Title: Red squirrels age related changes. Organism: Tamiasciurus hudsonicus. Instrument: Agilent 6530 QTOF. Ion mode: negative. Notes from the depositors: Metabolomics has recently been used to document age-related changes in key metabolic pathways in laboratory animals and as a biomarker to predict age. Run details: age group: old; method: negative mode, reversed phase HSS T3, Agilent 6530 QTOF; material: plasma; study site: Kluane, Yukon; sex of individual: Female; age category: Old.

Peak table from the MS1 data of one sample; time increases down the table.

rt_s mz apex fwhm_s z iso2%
1456 841.558 1.3e3 6 1 -
1457 362.946 3.7e3 9 1 -
1457 365.342 3.2e3 3 - -
1457 119.908 2.3e3 4 - -
1457 838.558 1.6e3 5 1 -
1457 163.898 2.7e3 9 - -
1457 834.522 1.4e3 4 - -
1457 242.946 1.3e3 7 - -
1458 962.535 3.5e3 9 1 24
1458 844.536 2.1e3 4 1 -
1458 712.638 1.7e3 6 1 -
1458 956.519 1.7e3 11 1 -
1458 912.514 1.4e3 12 1 -
1459 884.522 2.6e3 10 - -
1459 739.544 3.6e3 3 - -
1459 741.543 2.0e3 5 1 -
1461 159.946 1.7e3 11 - -
1461 918.549 6.3e3 4 1 -
1461 840.534 5.0e3 4 1 -
1461 203.972 2.3e3 10 1 -
1461 866.551 1.7e3 4 1 -
1462 173.958 5.5e3 10 - -
1462 944.565 2.3e3 4 1 -
1462 866.545 2.2e3 4 1 -
1462 698.911 2.0e3 13 - -
1462 830.568 1.4e3 11 - -
1462 986.539 1.4e3 4 1 -
1463 920.564 4.3e3 3 1 -
1463 842.546 3.9e3 3 1 52
1467 834.527 1.6e3 11 - -
1467 744.552 1.4e3 7 1 -
1467 148.931 1.3e3 28 - -
1467 734.513 1.9e3 4 1 -
1468 743.545 1.5e3 8 - -
1468 619.426 2.8e3 4 1 17
1468 333.210 2.4e3 4 1 -
1468 528.274 1.7e3 11 1 28
1469 609.398 3.1e3 4 1 37
1469 305.179 2.9e3 4 - -
1469 888.546 2.2e3 6 - -
1469 767.544 1.9e3 8 - -
1469 722.513 3.5e3 3 1 -
1470 572.481 4.7e3 4 1 40
1470 813.555 1.4e3 10 - -
1470 726.513 1.7e3 3 1 -
1471 860.525 1.7e3 5 - -
1471 939.533 1.3e3 6 1 -
1471 938.532 2.2e3 5 1 20
1472 353.343 1.9e3 4 - -
1472 836.581 1.8e3 4 1 22
1472 231.931 2.1e3 10 - -
1472 988.549 1.6e3 4 - -
1472 171.945 1.3e3 12 - -
1472 910.536 1.2e3 4 1 67
1473 159.946 1.4e3 9 - -
1473 203.972 1.5e3 10 - -
1474 129.936 6.3e3 32 - -
1474 790.557 3.3e3 5 1 -
1474 226.978 1.3e3 87 - -
1476 786.565 2.0e3 6 1 -
1477 147.927 1.5e3 11 - -
1478 958.534 1.6e3 5 1 -
1479 964.550 2.6e3 9 1 28
1480 526.277 3.0e3 3 - -
1480 608.526 7.4e3 3 1 -
1480 473.400 3.5e3 3 1 -
1480 528.274 2.7e3 6 - -
1480 898.573 2.4e3 12 - -
1481 843.579 5.8e3 6 - -
1481 814.549 5.7e3 3 1 -
1481 516.280 5.5e3 6 1 -
1481 421.227 3.9e3 6 1 -
1481 339.200 3.3e3 6 - -
1481 512.283 2.8e3 6 - -
1481 132.940 2.6e3 7 - -
1481 920.574 2.4e3 5 - -
1481 598.494 2.4e3 3 - -
1481 519.401 2.2e3 4 - -
1481 529.281 2.0e3 6 - -
1481 902.588 1.8e3 6 1 -
1481 115.921 1.3e3 6 - -
1481 576.279 1.3e3 5 - -
1481 798.589 7.1e3 3 1 -
1481 507.273 7.0e3 5 1 -
1481 797.555 5.9e3 5 - -
1481 792.547 5.8e3 5 1 -
1481 110.976 4.3e3 5 - -
1481 738.513 4.1e3 6 1 -
1481 806.554 3.2e3 5 - -
1481 194.924 3.1e3 5 - -
1481 531.275 2.8e3 5 - -
1481 800.563 2.6e3 5 1 -
1481 679.517 2.6e3 4 - -
1481 293.180 2.3e3 5 - -
1481 911.575 2.2e3 5 - -
1481 566.275 2.2e3 5 1 -
1481 705.543 2.1e3 6 1 -
1481 431.194 2.1e3 5 - -
1481 136.894 1.9e3 7 - -
1481 982.727 1.9e3 4 - -
1481 895.580 1.8e3 5 - -
1481 991.745 1.7e3 6 1 -
1481 915.542 1.7e3 5 - -
1481 607.454 1.7e3 3 - -
1481 979.716 1.6e3 4 1 96
1481 279.232 1.5e3 5 - -
1481 377.271 1.5e3 5 - -
1481 990.751 1.4e3 6 - -
1481 923.678 1.4e3 4 - -
1481 783.554 1.3e3 6 - -
1481 669.485 1.3e3 2 - -
1481 894.568 1.2e3 6 - -
1482 146.925 7.1e3 5 - -
1482 931.723 6.7e3 5 1 35
1482 754.539 6.6e3 5 1 -
1482 698.514 6.1e3 4 1 16
1482 179.056 4.1e3 5 - -
1482 808.530 4.0e3 3 - -
1482 562.297 3.8e3 5 - -
1482 102.935 3.8e3 6 - -
1482 337.207 3.5e3 5 - -
1482 987.715 3.3e3 5 1 64
1482 351.252 3.1e3 5 - -
1482 621.308 3.1e3 5 - -
1482 148.931 3.1e3 4 - -
1482 750.541 2.7e3 6 - -
1482 714.511 2.6e3 5 - -
1482 762.521 2.6e3 6 1 -
1482 788.550 2.5e3 6 - -
1482 625.446 2.4e3 4 1 -
1482 757.558 2.4e3 4 1 66
1482 787.539 2.4e3 4 - -
1482 530.278 2.4e3 5 - -
1482 921.663 2.4e3 5 - -
1482 789.550 2.3e3 5 - -
1482 917.572 2.2e3 4 1 -
1482 190.928 2.2e3 5 - -
1482 225.062 2.2e3 5 - -
1482 929.697 2.1e3 4 - -
1482 180.899 2.1e3 6 - -
1482 795.555 2.1e3 5 - -
1482 961.757 2.0e3 4 1 -
1482 715.540 1.9e3 3 - -
1482 891.560 1.9e3 4 - -
1482 760.542 1.9e3 5 - -
1482 411.241 1.9e3 5 - -
1482 717.535 1.8e3 5 1 -
1482 977.696 1.8e3 5 - -
1482 571.295 1.8e3 4 - -
1482 781.555 1.8e3 6 - -
1482 761.541 1.8e3 5 - -
1482 837.562 1.7e3 6 1 -
1482 307.193 1.7e3 7 - -
1482 955.718 1.7e3 5 1 64
1482 248.964 1.7e3 4 - -
1482 990.760 1.7e3 5 - -
1482 907.611 1.7e3 5 - -
1482 734.515 1.7e3 4 1 -
1482 978.732 1.6e3 4 - -
1482 850.575 1.6e3 4 - -
1482 599.323 1.4e3 5 - -
1482 180.972 1.3e3 35 - -
1482 785.551 1.3e3 6 - -
1482 281.249 1.3e3 5 - -
1482 782.545 1.2e3 7 - -
1482 969.698 1.2e3 4 - -
1482 192.928 6.4e3 5 - -
1482 771.529 6.2e3 5 - -
1482 813.568 5.5e3 5 - -
1482 821.551 4.4e3 11 1 27
1482 283.264 3.7e3 4 - -
1482 255.233 3.5e3 4 - -
1482 323.220 3.1e3 5 1 -
1482 615.431 2.8e3 3 - -
1482 827.568 2.6e3 5 - -
1482 483.276 2.5e3 5 1 -
1482 921.680 2.2e3 4 - -
1482 403.165 1.9e3 5 - -
1482 982.736 1.9e3 4 - -
1482 477.307 1.8e3 5 - -
1482 654.567 1.8e3 4 - -
1482 849.575 1.8e3 5 - -
1482 796.548 1.7e3 6 - -
1482 305.182 1.7e3 5 - -
1482 581.372 1.6e3 5 - -
1482 919.645 1.5e3 6 - -
1482 912.556 1.5e3 9 - -
1482 805.571 1.4e3 4 - -
1482 825.573 1.4e3 4 - -
1482 873.569 1.3e3 5 1 -
1482 500.295 1.2e3 5 - -
1483 832.544 4.1e3 4 - -
1483 868.568 3.9e3 4 1 58
1483 134.893 3.6e3 6 - -
1483 557.457 3.0e3 3 1 -
1483 736.524 2.9e3 4 1 -
1483 983.701 2.6e3 6 1 80
1483 751.540 2.4e3 5 - -
1483 716.532 2.3e3 5 - -
1483 804.552 2.3e3 5 - -
1483 691.532 2.2e3 5 1 39
1483 552.270 2.0e3 6 - -
1483 478.299 1.9e3 6 - -
1483 916.616 1.8e3 4 - -
1483 784.547 1.5e3 3 - -
1483 901.567 1.4e3 4 - -
1483 899.580 1.4e3 5 - -
1483 975.704 1.4e3 6 - -
1483 349.232 1.4e3 5 - -
1483 207.966 1.3e3 6 - -
1483 893.578 1.2e3 3 - -
1483 119.036 5.1e3 6 - -
1483 906.599 2.7e3 5 - -
1483 134.866 2.5e3 19 - -
1483 221.946 2.5e3 6 - -
1483 946.593 2.0e3 3 - -
1483 763.550 2.0e3 3 - -
1483 391.289 1.7e3 6 - -
1483 513.281 1.7e3 3 - -
1483 480.305 1.6e3 5 - -
1483 563.300 1.4e3 4 - -
1484 128.950 2.8e3 8 - -
1484 98.939 2.6e3 6 - -
1484 591.459 2.0e3 3 1 -
1484 633.472 1.3e3 3 - -
1484 851.623 2.0e3 4 - -
1484 738.622 1.9e3 4 1 -
1484 786.558 1.5e3 8 - -
1484 118.925 1.4e3 15 - -
1485 618.518 1.3e3 4 - -
1485 846.557 4.4e3 5 1 -
1486 922.580 5.5e3 4 1 -
1486 884.565 4.8e3 4 - -
1487 844.569 4.8e3 10 1 -
1487 806.549 4.6e3 4 1 44
1488 147.927 1.5e3 20 - -
1489 596.526 3.2e3 4 1 11
1489 768.549 2.2e3 8 1 -
1489 710.516 2.0e3 4 - -
1490 821.552 3.6e3 5 - -
1490 914.528 1.8e3 20 - -
1491 812.581 6.5e3 4 1 17
1491 712.527 2.2e3 6 1 29
1491 898.567 2.0e3 7 - -
1491 808.520 1.7e3 2 - -
1491 115.956 1.3e3 20 - -
1491 958.534 1.2e3 10 - -
1491 791.554 1.6e3 4 - -
1492 801.612 6.6e3 5 - -
1492 802.603 3.8e3 4 - -
1492 803.594 1.4e3 4 - -
1493 725.533 3.3e3 7 - -
1493 134.866 2.1e3 27 - -
1493 788.581 6.6e3 6 1 -
1493 760.528 2.9e3 5 1 -
1493 857.538 2.6e3 11 - -
1494 890.529 1.9e3 7 1 -
1494 724.529 6.7e3 6 - -
1494 774.544 3.2e3 4 1 27
1495 700.529 6.1e3 3 1 11
1495 497.301 2.6e3 5 - -
1495 515.290 3.9e3 4 1 51
1495 837.648 1.3e3 2 - -
1496 496.287 6.9e3 5 - -
1496 934.536 1.7e3 7 1 -
1496 540.313 5.3e3 4 1 -
1496 824.579 1.7e3 5 1 -
1497 864.545 1.3e3 7 1 -
1497 940.550 3.8e3 7 1 18
1497 777.611 1.5e3 5 - -
1498 802.571 1.3e3 8 1 -
1498 736.529 2.2e3 5 - -
1498 102.948 1.4e3 9 - -
1498 487.304 1.2e3 10 - -
1499 827.624 2.1e3 5 - -
1499 348.949 1.7e3 4 - -
1499 868.565 5.2e3 5 1 56
1499 906.584 3.2e3 5 1 28
1499 119.908 3.0e3 6 - -
1499 231.932 2.7e3 10 - -
1499 936.553 1.5e3 5 1 89
1500 203.973 2.1e3 13 - -
1500 964.545 1.2e3 6 - -
1500 362.946 3.2e3 7 1 -
1500 792.566 3.1e3 4 - -
1500 134.892 1.6e3 5 - -
1500 165.895 1.3e3 7 - -
1501 173.958 5.0e3 10 - -
1501 174.955 4.4e3 38 - -
1501 163.897 3.2e3 7 - -
1501 159.947 1.8e3 21 - -
1501 348.953 1.7e3 8 - -
1501 134.890 1.6e3 10 - -
1501 789.611 6.3e3 4 - -
1501 882.599 2.1e3 5 - -
1501 966.563 1.9e3 4 - -
1501 779.578 1.5e3 6 - -
1502 814.597 6.6e3 4 1 21
1502 842.592 4.2e3 11 1 -
1502 899.579 3.5e3 4 1 -
1503 599.490 1.9e3 5 1 -
1503 990.569 1.4e3 4 1 28
1503 748.530 3.5e3 4 1 -
1503 753.554 1.3e3 6 - -
1504 649.461 7.1e3 4 1 46
1504 833.550 2.5e3 2 - -
1504 774.546 2.7e3 6 1 -
1504 858.573 1.8e3 4 - -
1504 941.541 1.4e3 6 1 -
1506 736.529 5.8e3 5 1 -
1506 951.834 1.3e3 4 1 -
1506 754.546 1.8e3 7 1 -
1507 672.579 3.3e3 4 1 -
1507 773.541 1.4e3 15 - -
1507 914.473 1.2e3 4 1 -
1508 738.541 5.4e3 5 1 23
1508 770.566 2.0e3 8 - -
1508 762.543 3.1e3 5 1 -
1510 712.529 3.5e3 5 1 -
1510 890.483 1.6e3 3 - -
1510 581.526 1.5e3 6 1 -
1511 714.542 4.2e3 4 1 24
1511 750.544 4.8e3 5 1 21
1511 857.523 2.3e3 3 - -
1512 810.530 2.8e3 5 1 -
1512 800.624 2.3e3 5 1 -
1512 916.540 2.6e3 16 1 33
1513 600.513 4.0e3 4 1 44
1513 842.592 2.4e3 5 1 -
1513 103.937 1.4e3 8 - -
1514 966.566 3.4e3 11 1 23
1514 844.571 2.2e3 5 - -
1514 922.581 1.9e3 11 1 -
1514 792.545 1.8e3 5 - -
1515 890.554 1.6e3 9 - -
1515 960.551 1.5e3 9 1 25
1515 218.955 2.5e3 59 - -
1515 948.591 2.1e3 5 1 -
1515 870.582 1.5e3 8 1 66
1515 171.945 1.4e3 40 - -
1515 85.947 1.4e3 27 - -
1516 861.662 1.9e3 6 - -
1517 102.944 1.5e3 3 - -
1517 231.931 2.7e3 43 - -
1518 802.591 1.8e3 4 1 -
1518 858.612 6.6e3 6 1 -
1518 886.571 3.0e3 8 - -
1518 808.563 2.0e3 6 1 -
1518 348.953 1.7e3 13 - -
1518 926.599 1.5e3 5 - -
1519 203.972 2.3e3 44 - -
1520 362.946 3.3e3 12 - -
1520 844.589 1.6e3 5 - -
1520 102.948 1.9e3 5 - -
1521 882.588 2.6e3 5 1 26
1522 834.535 1.6e3 6 - -
1522 164.920 1.5e3 5 - -
1522 794.537 3.7e3 3 - -
1522 840.610 2.0e3 11 1 -
1522 153.868 1.8e3 6 - -
1522 155.866 1.5e3 6 - -
1523 868.608 7.2e3 5 1 21
1523 936.594 2.1e3 5 1 -
1523 207.923 1.3e3 6 - -
1523 860.575 1.3e3 6 - -
1523 487.305 1.3e3 41 - -
1524 774.545 6.5e3 6 1 -
1525 871.613 5.4e3 6 1 21
1525 795.590 2.3e3 5 - -
1525 780.566 1.7e3 6 1 40
1525 939.602 1.5e3 6 1 -
1525 685.505 3.9e3 4 1 15
1525 675.477 2.9e3 5 1 46
1525 715.573 1.4e3 5 1 -
1526 834.551 2.1e3 5 - -
1526 889.568 2.0e3 17 - -
1526 147.926 1.8e3 11 - -
1526 793.596 5.0e3 6 - -
1526 833.524 3.0e3 18 - -
1526 861.568 2.2e3 9 - -
1527 768.555 4.4e3 8 1 -
1528 636.557 4.6e3 5 1 12
1528 838.595 3.3e3 6 1 -
1528 792.558 2.4e3 4 - -
1528 948.595 2.0e3 6 1 -
1528 626.526 1.6e3 5 1 56
1529 848.579 4.9e3 11 - -
1529 870.586 1.8e3 4 - -
1529 986.563 1.5e3 12 1 -
1530 847.585 5.6e3 10 - -
1531 818.536 2.2e3 5 1 -
1531 992.581 3.0e3 13 1 -
1531 849.581 2.2e3 11 - -
1531 134.864 1.4e3 13 - -
1531 612.559 1.3e3 5 1 -
1532 914.570 2.7e3 13 1 59
1532 942.555 3.2e3 11 1 -
1533 936.593 2.0e3 5 1 27
1533 864.595 1.5e3 6 1 -
1533 874.580 3.1e3 6 1 -
